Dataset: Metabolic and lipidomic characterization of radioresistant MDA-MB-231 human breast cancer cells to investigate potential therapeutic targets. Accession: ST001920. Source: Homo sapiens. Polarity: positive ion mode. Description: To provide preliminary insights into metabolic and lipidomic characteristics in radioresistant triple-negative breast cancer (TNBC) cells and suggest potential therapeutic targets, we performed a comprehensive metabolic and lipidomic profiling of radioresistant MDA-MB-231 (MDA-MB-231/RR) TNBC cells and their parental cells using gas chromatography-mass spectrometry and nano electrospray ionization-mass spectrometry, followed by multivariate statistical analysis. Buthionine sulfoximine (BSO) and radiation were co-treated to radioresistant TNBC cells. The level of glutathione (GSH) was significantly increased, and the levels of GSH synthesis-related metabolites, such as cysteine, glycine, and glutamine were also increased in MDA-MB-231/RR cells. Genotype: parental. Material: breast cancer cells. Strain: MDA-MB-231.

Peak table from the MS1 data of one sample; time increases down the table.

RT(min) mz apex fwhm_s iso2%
1.39 746.6 1.7e4 1 -
1.39 818.5 1.7e4 2 -
1.39 613.3 1.6e4 3 -
1.39 782.5 1.6e4 3 -
1.39 593.1 1.6e4 1 -
1.39 576.6 1.5e4 2 -
1.39 819.7 1.5e4 3 -
1.39 816.8 1.5e4 2 -
1.39 595.2 1.4e4 2 -
1.39 834.0 1.4e4 3 -
1.39 608.1 1.4e4 1 -
1.39 627.2 1.3e4 1 -
1.39 579.2 1.3e4 2 -
1.39 625.1 1.3e4 3 -
1.39 824.4 1.3e4 2 -
1.39 632.8 1.2e4 3 -
1.39 585.2 1.2e4 2 -
1.39 617.3 1.2e4 3 -
1.39 616.8 1.2e4 3 -
1.39 810.6 1.2e4 3 -
1.39 508.7 1.2e4 2 -
1.39 626.6 1.2e4 3 -
1.39 595.6 1.2e4 1 -
1.39 825.6 1.2e4 2 -
1.39 816.5 1.1e4 3 -
1.39 579.0 1.1e4 3 -
1.39 630.8 1.1e4 3 -
1.39 633.2 1.1e4 3 -
1.39 677.3 1.1e4 2 -
1.39 607.2 1.1e4 1 -
1.39 720.5 1.1e4 2 -
1.39 817.4 1.1e4 3 -
1.39 606.9 1.1e4 2 -
1.39 607.7 1.1e4 3 -
1.39 641.0 1.1e4 3 -
1.39 833.4 1.1e4 2 -
1.39 598.6 1.1e4 3 -
1.39 799.8 1.1e4 3 -
1.39 623.3 1.1e4 2 -
1.39 522.9 1.1e4 2 -
1.39 641.3 1.1e4 2 -
1.39 590.6 1.1e4 2 -
1.39 647.3 1.0e4 3 -
1.39 485.1 1.0e4 2 -
1.39 706.6 1.0e4 2 -
1.39 590.9 1.0e4 3 -
1.39 522.5 9.8e3 2 -
1.39 577.3 9.8e3 2 -
1.39 785.1 9.7e3 2 -
1.39 646.5 9.7e3 2 -
1.39 601.1 9.7e3 1 -
1.39 835.3 9.6e3 2 -
1.39 815.1 9.3e3 1 -
1.39 770.6 9.3e3 2 -
1.39 761.8 1.6e4 1 -
1.39 800.5 1.3e4 3 -
1.39 1010.6 1.2e4 2 -
1.39 563.2 1.0e4 2 -
1.39 820.4 1.0e4 2 -
1.43 610.9 2.0e4 2 -
1.43 578.7 1.9e4 2 -
1.43 598.6 1.8e4 2 -
1.43 818.4 1.8e4 1 -
1.43 617.1 1.8e4 1 30
1.43 508.6 1.6e4 2 -
1.43 592.5 1.6e4 2 -
1.43 819.6 1.6e4 2 -
1.43 633.0 1.5e4 2 -
1.43 786.1 1.5e4 2 -
1.43 594.5 1.5e4 2 -
1.43 608.9 1.5e4 2 -
1.43 631.1 1.4e4 1 -
1.43 609.5 1.4e4 2 -
1.43 616.7 1.4e4 1 -
1.43 758.6 1.4e4 3 -
1.43 610.0 1.4e4 2 -
1.43 630.7 1.3e4 2 -
1.43 632.4 1.3e4 2 -
1.43 579.2 1.3e4 2 -
1.43 825.3 1.3e4 1 -
1.43 782.2 1.3e4 2 -
1.43 823.7 1.2e4 2 -
1.43 632.7 1.2e4 2 -
1.43 823.0 1.2e4 2 -
1.43 522.7 1.2e4 2 -
1.43 615.6 1.1e4 1 -
1.43 624.7 1.1e4 2 -
1.43 593.8 1.1e4 2 -
1.43 622.7 1.1e4 2 -
1.43 626.6 1.1e4 2 -
1.43 612.9 1.1e4 2 -
1.43 800.0 1.1e4 1 -
1.43 630.2 1.1e4 1 -
1.43 563.0 1.1e4 2 -
1.43 822.3 1.1e4 2 -
1.43 646.6 1.1e4 2 -
1.43 607.5 1.0e4 3 -
1.43 576.8 1.0e4 2 -
1.43 816.8 1.0e4 2 -
1.43 601.0 1.0e4 2 -
1.43 608.4 1.0e4 2 -
1.43 600.2 1.0e4 2 -
1.43 611.9 9.9e3 2 -
1.43 647.1 9.8e3 2 -
1.43 611.5 9.7e3 2 -
1.43 600.6 9.6e3 2 -
1.43 646.9 9.6e3 2 -
1.43 595.4 9.6e3 2 -
1.43 818.8 2.1e4 2 -
1.43 819.2 1.8e4 1 -
1.43 593.1 1.6e4 1 -
1.43 784.7 1.6e4 1 -
1.43 804.7 1.6e4 2 -
1.43 760.0 1.5e4 1 -
1.43 1010.5 1.4e4 2 -
1.43 746.5 1.4e4 2 -
1.43 824.9 1.4e4 2 -
1.43 759.6 1.3e4 2 -
1.43 640.9 1.3e4 2 -
1.43 615.2 1.3e4 1 -
1.43 832.2 1.3e4 2 -
1.43 607.9 1.2e4 2 -
1.43 825.7 1.2e4 1 -
1.43 799.2 1.2e4 1 -
1.43 626.3 1.1e4 2 -
1.43 824.5 1.1e4 1 -
1.43 625.0 1.1e4 2 -
1.43 720.6 1.1e4 3 -
1.43 592.0 1.1e4 2 -
1.43 821.9 1.1e4 3 -
1.43 626.9 1.0e4 2 -
1.43 623.1 1.0e4 1 -
1.43 576.6 1.0e4 1 -
1.43 624.1 1.0e4 2 -
1.43 563.3 9.9e3 2 -
1.43 577.6 9.8e3 2 -
1.43 986.6 9.8e3 2 -
1.43 533.3 9.8e3 2 -
1.43 798.9 9.8e3 2 -
1.43 638.8 9.7e3 1 -
1.43 816.0 9.6e3 2 -
1.43 592.3 9.4e3 2 -
1.44 801.7 1.9e4 3 -
1.44 789.0 1.6e4 2 -
1.44 734.2 1.3e4 3 -
1.44 747.2 1.2e4 2 -
1.44 820.8 1.1e4 1 -
1.44 735.1 1.1e4 2 -
1.44 783.1 1.0e4 2 -
1.45 1009.6 1.2e4 2 -
1.45 706.5 1.1e4 1 -
1.45 747.6 1.1e4 1 -
1.45 592.7 1.1e4 1 -
1.45 789.3 1.1e4 1 -
1.45 627.1 1.1e4 1 -
1.45 799.5 1.0e4 3 -
1.45 790.3 9.7e3 1 -
1.47 615.7 1.1e4 2 -
1.47 824.6 1.0e4 2 -
1.47 578.8 2.0e4 0 -
1.47 507.4 1.9e4 2 17
1.47 594.9 1.8e4 1 -
1.47 615.1 1.8e4 1 -
1.47 801.5 1.8e4 1 -
1.47 610.4 1.7e4 1 -
1.47 594.5 1.7e4 1 -
1.47 785.9 1.7e4 2 -
1.47 592.6 1.7e4 1 -
1.47 608.8 1.6e4 1 -
1.47 758.2 1.6e4 1 -
1.47 616.7 1.5e4 1 -
1.47 625.0 1.4e4 1 -
1.47 822.8 1.4e4 1 -
1.47 627.0 1.4e4 1 -
1.47 630.9 1.4e4 0 -
1.47 593.0 1.4e4 1 -
1.47 630.7 1.3e4 1 -
1.47 594.1 1.3e4 1 -
1.47 609.9 1.3e4 2 -
1.47 610.1 1.3e4 1 -
1.47 823.3 1.3e4 2 -
1.47 625.2 1.3e4 2 -
1.47 818.0 1.3e4 1 -
1.47 595.2 1.2e4 1 -
1.47 616.1 1.2e4 1 -
1.47 609.5 1.2e4 2 -
1.47 612.8 1.2e4 1 -
1.47 593.8 1.2e4 1 -
1.47 600.7 1.1e4 1 -
1.47 817.4 1.1e4 1 -
1.47 598.6 1.1e4 2 -
1.47 822.5 1.1e4 2 -
1.47 632.7 1.1e4 2 -
1.47 633.0 1.1e4 2 -
1.47 821.0 1.1e4 2 -
1.47 631.3 1.0e4 2 -
1.47 613.2 1.0e4 1 -
1.47 815.8 1.0e4 1 -
1.47 626.7 9.8e3 1 -
1.47 629.3 9.8e3 1 -
